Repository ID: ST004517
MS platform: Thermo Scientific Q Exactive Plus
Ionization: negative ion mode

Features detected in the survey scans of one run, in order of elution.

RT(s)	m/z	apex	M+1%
629	255.1509	1.5e5	-
630	607.3147	4.0e5	38
631	480.2149	5.1e5	31
631	534.3082	9.3e4	30
631	116.9287	4.0e5	-
632	567.3185	1.3e5	37
633	1135.5995	3.5e5	56
633	529.3393	1.7e5	30
634	453.2875	1.1e5	30
635	434.2303	1.1e5	25
635	473.2527	9.3e4	32
636	146.9662	5.7e5	-
636	405.2649	2.8e5	25
636	1047.5652	1.0e5	-
636	271.0617	2.3e5	16
637	485.2222	4.9e5	29
637	1179.6265	2.3e5	59
637	411.2395	1.9e5	26
637	287.1869	1.3e5	16
637	343.2132	1.3e5	20
639	531.3007	2.4e5	32
640	379.2132	1.9e5	22
640	341.1975	1.3e5	20
640	501.2145	1.3e5	31
640	1091.5725	9.7e4	55
640	393.2653	8.7e4	25
641	146.9662	5.4e5	-
641	551.2694	1.4e5	31
643	471.2033	1.0e5	30
643	513.3442	4.0e5	33
643	357.0870	1.4e5	17
644	514.2852	1.4e5	30
644	313.1200	2.0e5	21
644	129.9759	1.1e5	-
645	453.2866	2.5e5	27
645	469.2275	2.5e5	29
645	371.1175	2.0e5	20
645	462.2868	1.5e5	27
645	1135.5998	8.8e4	67
645	427.1801	2.5e5	24
646	607.3146	3.6e5	39
647	450.2867	3.8e5	28
647	287.1869	1.3e5	16
647	491.2635	1.0e5	29
647	486.2715	9.0e4	25
648	423.2756	6.1e5	25
648	499.3285	2.2e5	29
648	597.3653	9.2e4	36
648	146.9662	5.4e5	-
648	483.3334	9.7e4	36
649	223.1014	1.4e5	10
650	341.1974	1.5e5	18
651	493.2248	2.7e5	31
651	467.2117	2.3e5	-
651	285.0410	1.5e5	19
651	556.2204	1.1e5	25
651	327.2182	1.0e5	17
652	572.3267	1.2e5	31
652	487.2377	4.9e5	27
652	499.3284	2.3e5	29
652	300.1224	1.5e5	-
653	329.0672	1.2e5	21
653	248.0979	1.8e5	11
653	468.2147	2.0e5	-
653	293.1399	1.0e5	19
654	521.3238	2.6e5	34
655	481.3174	1.3e5	28
655	527.2691	1.2e5	32
656	415.2165	1.8e5	22
656	453.2863	5.0e5	28
657	315.1356	5.1e5	16
657	423.2758	2.4e5	26
657	286.2028	1.3e5	15
657	511.2864	1.1e5	32
657	345.2287	8.4e5	20
657	587.2882	6.7e5	38
657	499.3283	1.4e5	30
658	535.3397	5.1e5	32
658	227.1293	1.4e5	13
658	752.3892	1.3e5	51
658	401.0882	1.2e5	20
658	480.2146	9.0e4	-
659	299.0565	2.5e5	19
659	426.2139	1.8e5	24
659	511.3282	1.2e5	30
659	485.2220	1.2e5	27
659	409.2236	4.7e5	24
659	513.3441	1.3e5	31
659	448.2346	1.0e5	28
659	517.2846	8.8e4	25
661	84.9908	8.9e4	-
661	146.9661	5.8e5	-
662	201.1500	2.1e5	13
662	341.1034	9.3e4	20
662	585.2726	9.1e4	33
662	434.2090	1.3e5	-
663	403.2706	9.5e4	25
663	297.1136	4.4e5	20
663	483.3332	3.4e5	29
663	101.9810	2.2e5	-
